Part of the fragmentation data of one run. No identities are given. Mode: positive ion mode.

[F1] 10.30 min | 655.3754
355.1460 100
337.1393 91
356.1485 28
338.1411 27
357.1585 14
335.1336 13
353.1461 11
339.1370 11
373.1538 8
336.1400 7
655.3763 6
371.1459 6
354.1476 5
255.0552 4

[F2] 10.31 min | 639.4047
339.1778 100
357.1848 88
375.1953 26
340.1771 21
358.1873 21
321.1656 20
639.4009 16
355.1485 11
341.1721 8
376.1938 6
343.1816 6
337.2083 5
359.1887 4
335.0909 4

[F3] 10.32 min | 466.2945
294.2932 100
295.2968 25
312.3040 25
466.2969 10
154.9978 9
313.3056 8
392.2673 8
448.2879 5
449.2903 3

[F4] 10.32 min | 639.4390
357.2049 100
339.1941 91
375.2132 40
321.1838 34
340.1995 24
639.4366 24
358.2066 22
376.2256 19
359.2049 14
343.1882 13
323.2409 12
341.1953 12
337.1617 9
327.1980 7

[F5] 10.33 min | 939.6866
639.4395 100
357.2045 57
640.4443 48
339.1953 26
375.2130 20
641.4437 10
358.2076 10
340.1964 4
376.2189 4
642.4486 4
343.1994 4
637.4286 3

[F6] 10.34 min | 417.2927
137.0459 100
165.0731 32
345.2217 12
207.0813 11
177.0748 11
217.0976 11
339.1870 11
191.0848 10
321.1797 9
344.2186 9
203.0889 9
163.1002 8
357.1912 8
163.0573 7

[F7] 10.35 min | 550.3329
184.0553 100
550.3348 22
104.0968 20
185.0569 15
323.2154 11
124.9876 10
461.1953 8
105.0985 8
187.1311 7
321.1818 7
294.2917 6
399.1019 6
166.0469 5
258.0843 5

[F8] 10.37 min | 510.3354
104.0956 100
184.0524 89
510.3351 80
124.9852 55
105.1026 12
185.0522 11
166.0457 10
339.1821 7
321.1660 6
339.2567 6
357.1960 6
240.0801 5
233.1642 4
181.0052 4

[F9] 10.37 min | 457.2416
457.2441 100
165.0727 67
455.2827 23
335.1251 13
355.1686 12
337.1507 12
340.1941 11
323.2285 11
147.0706 10
357.1876 10
359.2915 10
307.1843 9
339.1824 9
337.1880 9

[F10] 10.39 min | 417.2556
137.0452 100
165.0708 80
344.2156 54
203.0878 40
205.1003 33
191.0835 32
177.0707 26
199.0886 26
339.1825 22
345.2191 21
179.0902 17
417.2501 17
321.1797 17
338.1543 17

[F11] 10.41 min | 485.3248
485.3279 100
98.9770 17
445.2436 15
357.1950 15
280.1078 11
257.0503 11
188.1438 11
216.1705 11
339.1822 10
111.1136 10
387.2893 10
101.8952 10
121.0875 10
93.0663 10

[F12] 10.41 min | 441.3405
203.1658 100
163.1371 89
161.1200 86
229.1783 78
135.1068 73
109.0939 71
175.1346 70
121.0931 70
201.1484 69
189.1483 68
133.0909 67
423.3347 66
149.1219 62
215.1655 61

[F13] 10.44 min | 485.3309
485.3318 100
163.1393 30
423.3378 23
149.1234 23
229.1833 20
207.1664 17
201.1475 16
133.0918 15
189.1554 15
219.1646 14
301.2361 14
109.0973 13
230.1798 13
365.3044 13

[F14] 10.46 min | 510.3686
184.0659 100
104.1022 92
510.3703 62
124.9942 33
508.3525 18
240.0891 15
166.0572 13
185.0664 10
105.1010 9
181.0168 9
295.2381 6
135.1102 6
348.1196 6
222.1380 5

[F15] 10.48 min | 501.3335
501.3326 100
246.1870 5
175.1242 5
159.1125 5
99.0749 5
415.1635 5
438.2908 5
253.1784 5
352.3724 5
149.1297 4
275.2440 4
461.0671 4
109.0959 4
262.1405 4

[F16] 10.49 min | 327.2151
327.2150 100
285.2629 18
196.9614 13
95.9774 11
131.0765 11
201.1737 11
242.0906 11
303.2745 11
101.9484 10
139.0997 10
150.8997 10
197.1149 10
246.0592 10
187.1067 10

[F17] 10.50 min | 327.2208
327.2198 100
186.2154 23
325.2124 10
192.9955 9
269.9514 9
158.9546 8
183.0964 8
188.0488 8
232.0200 8
260.9487 8
238.9287 8
177.1476 7
136.9278 7
243.0540 7

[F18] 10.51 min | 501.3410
501.3409 100
499.3170 12
218.0783 11
135.0826 10
347.0321 10
340.3372 9
213.1602 9
343.1883 9
385.1936 9
222.2338 9
239.2512 9
297.9615 8
324.1538 8
118.0263 8

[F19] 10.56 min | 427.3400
165.0836 100
163.0676 16
166.0865 14
205.1184 8
137.0904 5
177.0805 5
371.1688 5
339.2071 4
107.9326 4
199.1158 4
339.1349 4
285.1228 4
97.0616 4
149.1278 4

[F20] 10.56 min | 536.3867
104.1026 100
184.0663 58
536.3869 36
321.1196 12
478.2378 11
301.0849 10
337.1867 10
478.2047 9
284.0900 9
427.7286 9
225.1624 9
382.2219 9
226.0789 9
265.9688 9

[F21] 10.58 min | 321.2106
321.2116 100
165.0742 21
145.0891 19
116.9642 16
202.1486 15
109.0925 14
132.0051 14
149.0172 14
303.1830 14
218.1725 13
220.9882 13
153.0802 13
161.1162 13
274.1660 12

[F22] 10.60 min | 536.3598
104.0975 100
184.0560 75
536.3586 58
124.9878 26
321.2062 23
343.1873 17
166.0448 16
534.3258 15
185.0623 12
105.0981 11
199.0070 10
323.2169 10
205.0756 9
285.0672 9

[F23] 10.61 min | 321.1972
321.1965 100
287.1841 17
165.0690 14
255.1770 11
151.0904 10
269.1910 10
175.1253 9
136.1068 9
207.0293 9
216.1505 9
268.0601 9
188.1261 8
253.0435 8
240.0461 8

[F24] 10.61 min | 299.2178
141.1079 100
95.0725 44
105.0559 34
107.0728 34
109.0851 31
253.2176 30
133.0845 27
123.1003 26
147.0960 26
169.1351 24
119.0693 17
121.0839 16
135.0962 15
245.1931 15

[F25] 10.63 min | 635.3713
355.1665 100
337.1600 69
373.1749 41
356.1656 25
635.3669 23
321.2007 20
335.0760 14
338.1655 14
374.1802 11
337.2090 8
336.0785 7
337.0806 7
299.2160 6
357.1753 5

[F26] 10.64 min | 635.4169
355.1934 100
373.2017 40
337.1826 35
356.1963 23
321.2193 18
374.2027 17
635.4231 13
338.1891 12
371.1691 6
335.1005 6
357.2148 5
353.1630 4
322.2206 4
335.1994 4

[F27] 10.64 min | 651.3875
371.1649 100
353.1547 42
372.1672 23
321.2180 14
651.3922 14
350.2441 11
354.1606 10
373.1646 9
355.1573 9
369.1640 7
370.1678 6
351.1469 6
389.1684 6
649.4109 6

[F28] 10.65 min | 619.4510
321.2204 100
322.2237 28
539.9738 4
323.2256 3

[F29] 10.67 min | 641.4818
343.2262 100
321.2407 15
344.2274 11
341.2056 8
345.2068 8
322.2504 7
345.2520 6
327.2468 6
355.2214 5
359.6910 5
131.0365 5
371.2310 5
292.7366 5
343.2996 4

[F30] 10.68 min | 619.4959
321.2448 100
322.2478 22
540.0121 9
477.9931 3

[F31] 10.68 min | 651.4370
371.1942 100
321.2463 56
372.1933 42
353.1831 32
350.2702 32
651.4426 26
373.1966 19
327.2268 18
351.1634 16
304.2652 15
351.2645 14
322.2426 13
373.2240 13
271.0865 13

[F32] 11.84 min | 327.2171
327.2151 100
187.1131 14
210.1304 13
265.2469 13
141.0506 12
222.1663 12
243.8734 12
91.0461 11
170.1447 11
215.8830 11
231.1071 11
181.0641 11
179.0743 11
252.8919 11

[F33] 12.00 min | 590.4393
104.1032 100
590.4339 53
184.0673 44
105.1059 21
388.3108 13
360.1495 13
313.1966 13
213.1532 12
588.4257 11
178.0579 11
238.1320 11
319.1697 11
151.1528 11
451.3368 11

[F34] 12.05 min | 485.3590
485.3560 100
138.0941 14
282.0733 13
462.0500 13
420.0376 12
255.9218 12
482.3631 12
317.9534 11
164.0812 11
364.1581 11
208.1339 11
125.9960 11
166.9762 11
185.0242 11

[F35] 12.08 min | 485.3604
485.3608 100
452.5127 2
196.9387 2
469.3689 2
95.0915 2
303.2176 2
183.0445 2
461.7732 2
144.0101 2
140.0658 2
151.0083 2
181.0973 2
341.3081 2
155.0334 2

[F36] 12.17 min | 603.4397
603.4344 100
140.0666 50
202.1574 15
328.2197 15
120.0869 15
465.2242 14
426.7849 14
601.3920 14
327.2233 14
141.0856 13
189.1660 13
194.1165 13
405.2223 13
517.3187 13

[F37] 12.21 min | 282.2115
134.0908 100
282.2115 88
211.1294 25
135.0920 14
224.1338 11
210.1197 11
106.0603 10
177.1510 9
180.0704 7
115.9603 7
167.1350 6
240.0792 6
196.1047 6
147.1081 6

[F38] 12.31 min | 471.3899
471.3900 100
140.0751 33
187.0453 30
307.1248 26
299.1729 14
203.8996 13
191.1920 12
298.9975 12
189.0131 11
251.0712 11
277.2253 11
135.1300 11
109.9840 10
341.3248 10

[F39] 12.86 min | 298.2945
298.2950 100
110.0738 16
147.1105 13
115.9610 13
203.8678 13
105.0658 12
191.0876 12
233.1270 12
123.1055 12
258.9940 11
155.0824 11
117.9480 11
95.0772 11
171.1032 11

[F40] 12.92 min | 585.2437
299.1252 100
300.1300 29
301.1320 6
272.1219 6
196.0715 5
210.0850 5
286.1140 5
284.1127 5
261.2034 5
287.1984 5
212.1239 5
341.1997 5
162.9303 4
206.1394 4

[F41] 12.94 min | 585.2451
299.1256 100
300.1268 23
301.1331 11
284.1059 7
101.0650 5
267.1193 5
376.0697 5
257.1221 5
255.1011 5
292.9270 5
261.0852 4
293.1881 4
337.0570 4
403.2807 4

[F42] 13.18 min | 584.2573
299.1366 100
286.1278 22
300.1393 18
297.1214 6
584.2565 4
227.1167 4
287.1332 4
301.1479 3

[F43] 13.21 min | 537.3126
537.3072 100
535.3370 14
109.0588 6
135.1230 6
388.3069 6
251.0487 6
319.1389 6
497.2739 5
392.1078 5
495.5276 5
356.3004 5
259.2145 5
168.0390 5
415.2531 5

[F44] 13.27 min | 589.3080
301.1598 100
288.1492 31
302.1619 24
299.1431 21
300.1475 11
289.1586 6
273.1336 5
229.1370 5
273.1700 4
587.4387 4
589.3120 3

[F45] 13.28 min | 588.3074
301.1615 100
288.1514 34
299.1460 34
302.1644 21
300.1486 12
289.1566 6
286.1377 5
271.1194 5
273.1606 4
273.1245 4
588.3065 3
290.1508 3
464.2109 3
221.1525 3

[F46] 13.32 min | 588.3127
301.1633 100
299.1496 34
288.1552 32
302.1666 19
300.1470 8
586.2988 7
273.1716 7
588.3215 6
220.1825 6
271.0158 5
273.1341 5
299.7031 5
456.0048 5
199.1128 5

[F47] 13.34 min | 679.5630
538.5412 100
539.5463 51
326.3276 23
536.5256 20
312.2980 19
537.5235 19
520.5308 19
294.2843 18
351.2703 17
598.4249 17
308.3104 16
254.2518 14
405.9720 14
115.0978 14

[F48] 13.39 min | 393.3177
149.0303 100
393.3179 47
150.0345 18
185.0009 12
173.0199 12
167.0471 11
189.0087 11
391.1250 10
175.0027 8
171.0041 8
121.0295 8
188.1205 8
259.1095 7
357.0810 7

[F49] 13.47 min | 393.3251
149.0328 100
181.0643 13
150.0354 12
159.0059 11
188.0937 11
391.2283 10
355.2077 10
391.1396 10
291.0949 9
149.0927 9
393.3222 9
173.0250 9
175.0013 9
391.3120 8

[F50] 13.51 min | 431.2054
431.2032 100
191.1182 26
429.3438 17
415.1704 16
416.1789 15
213.0195 13
265.9373 13
192.1189 13
205.0304 12
225.1105 12
189.1028 12
371.1850 11
98.9903 11
217.1680 11

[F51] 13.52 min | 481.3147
481.3155 100
353.1200 20
171.0394 17
156.9751 13
139.0956 13
184.9110 13
393.1455 12
213.0517 11
220.0544 11
340.2173 10
296.3537 10
401.3307 10
151.0890 10
413.3015 10

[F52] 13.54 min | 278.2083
149.0320 100
278.2102 52
234.1396 33
150.0331 18
144.0876 15
149.0674 14
248.1570 14
244.8145 14
206.1113 13
249.1662 13
262.1870 12
146.1191 11
263.1843 11
233.1422 11

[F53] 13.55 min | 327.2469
327.2466 100
186.2301 15
238.8907 12
215.8955 12
325.2317 12
165.1218 11
192.8855 11
243.8968 10
257.1656 10
266.1124 10
127.0833 9
115.9722 8
123.1192 8
206.9060 8

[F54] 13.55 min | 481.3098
481.3036 100
113.1336 18
175.9680 14
184.8992 13
257.1654 13
221.0709 13
308.2221 13
353.2315 12
283.1724 12
311.2692 11
348.3172 11
294.2621 10
300.2236 10
301.0922 10

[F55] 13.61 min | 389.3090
149.0114 100
238.1160 17
186.9893 14
191.0858 14
277.1313 13
132.0829 13
261.1550 12
327.0939 12
111.1030 11
344.1858 11
195.0573 11
343.2056 11
175.0792 11
155.0519 11

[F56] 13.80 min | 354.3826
354.3840 100
284.3029 34
102.0992 6
123.1229 5
256.2689 5
352.4315 4
219.1841 4
184.8864 3
277.0841 3
109.1038 3
121.1030 3
284.8326 3
313.1127 3
214.2388 3

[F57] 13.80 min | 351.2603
284.3023 100
349.1915 20
168.0959 18
243.9146 18
116.1081 16
205.0182 16
195.0943 15
204.0858 15
235.0679 15
165.1682 15
207.1899 15
91.0579 14
97.1035 14
92.0622 14

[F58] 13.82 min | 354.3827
354.3827 100
284.3036 47
158.1563 9
102.0947 8
130.1285 7
284.3510 7
285.2994 7
300.1192 5
306.3497 5
147.0839 4
273.0646 4
160.9997 4
149.1280 4
99.1016 4

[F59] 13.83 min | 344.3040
344.3040 100
328.2726 17
216.1424 14
146.0611 13
121.1017 13
194.0512 13
119.0824 12
222.8805 12
246.1980 12
232.1840 12
245.1885 12
135.1269 12
146.1020 12
245.1605 12

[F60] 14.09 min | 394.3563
394.3561 100
134.0997 17
322.2601 4
323.2654 3
135.1036 3
324.2726 1
252.1784 1

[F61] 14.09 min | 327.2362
327.2386 100
215.8962 13
187.2341 10
325.2150 10
232.8667 10
238.8853 9
240.8809 9
217.8861 8
245.8899 8
235.9016 7
264.9129 7
124.0942 7
315.1074 6
105.1324 6

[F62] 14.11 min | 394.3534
394.3533 100
134.0988 19
323.2629 4
322.2570 4
135.1008 2
324.2651 1
106.0660 1

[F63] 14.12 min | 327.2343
327.2343 100
238.8847 11
240.8747 11
251.9162 10
220.8681 10
215.8964 10
228.8904 10
223.1267 9
233.9017 9
172.9913 8
210.8894 8
230.8750 8
192.8795 8
228.9018 8

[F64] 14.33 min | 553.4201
313.1956 100
553.4245 71
263.2083 27
314.2006 27
142.9478 23
538.2102 20
428.4738 15
343.1411 13
314.0726 13
259.0710 13
315.9531 12
233.2392 12
315.1878 12
156.0851 11

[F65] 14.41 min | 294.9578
115.9719 100
117.9667 59
229.9714 19
114.1050 14
167.9741 14
133.9810 13
158.9252 13
211.9625 13
279.2573 13
123.1258 12
119.9650 11
158.9728 11
266.2415 10
237.1487 10

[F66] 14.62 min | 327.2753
327.2757 100
233.9346 33
158.9911 19
126.9901 16
235.9291 16
217.9147 15
215.9170 15
128.9769 14
210.9115 14
202.8888 14
263.9287 13
203.9122 12
236.9281 12
325.2549 12

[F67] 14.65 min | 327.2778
327.2782 100
233.9401 35
325.2639 25
216.9234 19
238.9173 19
228.9313 18
235.9304 18
210.9164 18
215.9171 17
261.9322 17
218.9125 17
217.9141 15
232.9365 13
131.0201 13

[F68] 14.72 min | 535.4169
535.4151 100
158.9907 29
170.0842 20
426.8456 19
453.8538 18
318.8449 17
381.8733 16
363.8569 15
138.1673 14
344.2885 13
181.0910 13
232.1324 13
489.2608 12
231.1279 12

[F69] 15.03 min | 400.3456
400.3469 100
172.1277 29
366.9539 12
162.0477 11
158.9794 11
203.1293 10
273.1380 10
116.0885 10
398.2857 10
146.0001 10
75.9540 10
376.1800 9
284.2577 9
229.1090 9

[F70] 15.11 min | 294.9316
115.9614 100
117.9569 55
119.9547 44
158.9588 25
231.9413 14
293.1833 13
229.9498 13
215.0982 10
247.9591 10
223.1245 10
232.9634 9
195.1033 9
211.9398 9
189.9514 9

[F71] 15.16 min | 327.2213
327.2234 100
325.2076 28
115.9595 22
235.8869 20
215.8834 16
238.8779 16
217.8797 13
220.8654 13
203.8721 12
263.8781 12
118.9659 12
232.8533 12
234.8918 11
228.8980 11

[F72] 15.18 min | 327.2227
327.2225 100
215.8868 47
233.8953 26
115.9599 23
230.8759 20
325.2073 17
252.9066 15
243.8762 14
117.9515 13
231.8549 13
238.8690 12
245.8801 12
158.9597 12
190.9916 10

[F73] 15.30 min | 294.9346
117.9571 100
115.9626 59
119.9516 24
213.9405 15
128.9598 15
247.9611 14
211.9385 11
79.0150 9
117.9995 9
256.2558 9
185.9604 9
133.9710 8
168.9783 8
216.0949 8

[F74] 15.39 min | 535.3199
535.3213 100
264.2682 36
337.8034 18
207.0876 16
426.7925 15
336.7995 14
533.3210 13
169.0444 12
282.9475 12
97.0979 11
122.9705 11
469.8055 11
223.1041 11
397.0608 11

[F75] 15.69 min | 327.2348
327.2338 100
233.9044 47
325.2176 22
215.8905 21
230.8708 20
228.8939 19
235.8949 19
210.8868 18
220.8768 16
116.9777 15
263.8929 15
232.8552 14
234.9060 12
245.8899 12

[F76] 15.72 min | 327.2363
327.2362 100
235.9005 45
233.9043 42
325.2220 31
230.8696 31
243.8885 30
215.8950 26
117.9650 21
202.8731 20
204.8695 18
222.8671 18
238.8815 17
244.8963 17
220.8702 16

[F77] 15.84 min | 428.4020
428.3975 100
199.0311 10
141.1093 10
147.0141 9
135.0046 9
381.1912 9
410.3102 8
295.1640 8
117.9658 8
157.0119 8
289.0016 8
426.2457 8
293.2160 7
153.0213 7

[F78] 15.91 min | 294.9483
117.9636 100
115.9681 44
158.9719 23
229.9613 21
119.9560 19
213.9507 15
135.9737 12
211.9492 10
133.9816 8
197.9710 7
247.9557 7
98.9648 7
293.2022 7
116.9703 6

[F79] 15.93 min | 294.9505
117.9647 100
115.9682 92
119.9603 23
229.9653 23
133.9778 22
195.9685 18
211.9511 15
135.9784 13
185.9732 12
222.1622 11
257.0753 9
158.9750 9
198.0225 9
231.9613 9

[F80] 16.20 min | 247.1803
124.0938 100
148.0952 30
107.0659 13
165.1229 12
125.0953 6
206.1529 3

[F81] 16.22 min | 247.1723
124.0902 100
148.0913 34
165.1180 15
107.0625 12
189.1193 8
125.0906 7
149.0918 4
206.1422 3
205.1173 3

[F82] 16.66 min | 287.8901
190.8732 100
172.8601 69
174.9010 61
208.8810 54
226.8943 37
128.8727 37
156.8645 33
200.8678 25
162.8776 21
179.8758 19
192.9061 18
188.8774 18
264.8668 17
146.9059 17

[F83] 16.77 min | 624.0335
622.0298 100
540.0051 16
477.9863 5
475.9923 5
558.0167 4
393.9714 4
455.9865 3

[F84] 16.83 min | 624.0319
622.0289 100
540.0043 16
477.9882 7
558.0129 5
393.9695 5
413.9717 4
475.9937 3
331.9528 3

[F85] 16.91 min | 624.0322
622.0288 100
540.0056 18
477.9883 11
558.0135 6
475.9904 5
393.9677 4
413.9736 4
624.0334 4
415.9711 3
331.9558 3

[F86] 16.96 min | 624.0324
622.0289 100
540.0038 15
558.0147 6
477.9865 5
475.9946 5
393.9689 4
624.0345 3

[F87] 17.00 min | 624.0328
622.0283 100
540.0037 15
477.9869 7
558.0136 6
475.9922 5
393.9697 5
455.9888 4
351.9559 3

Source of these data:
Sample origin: Homo sapiens
Instrument: maXis
Preparation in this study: C18 reversed-phase LC-MS/MS, positive polarity, maXis instrument.
Material: stool
Method: C18 LC-MS/MS, positive mode, maXis
Clinical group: inflammatory bowel disease
Project: IBD Biobank Stool Samples - C18-LC-MS/MS Positive Polarity
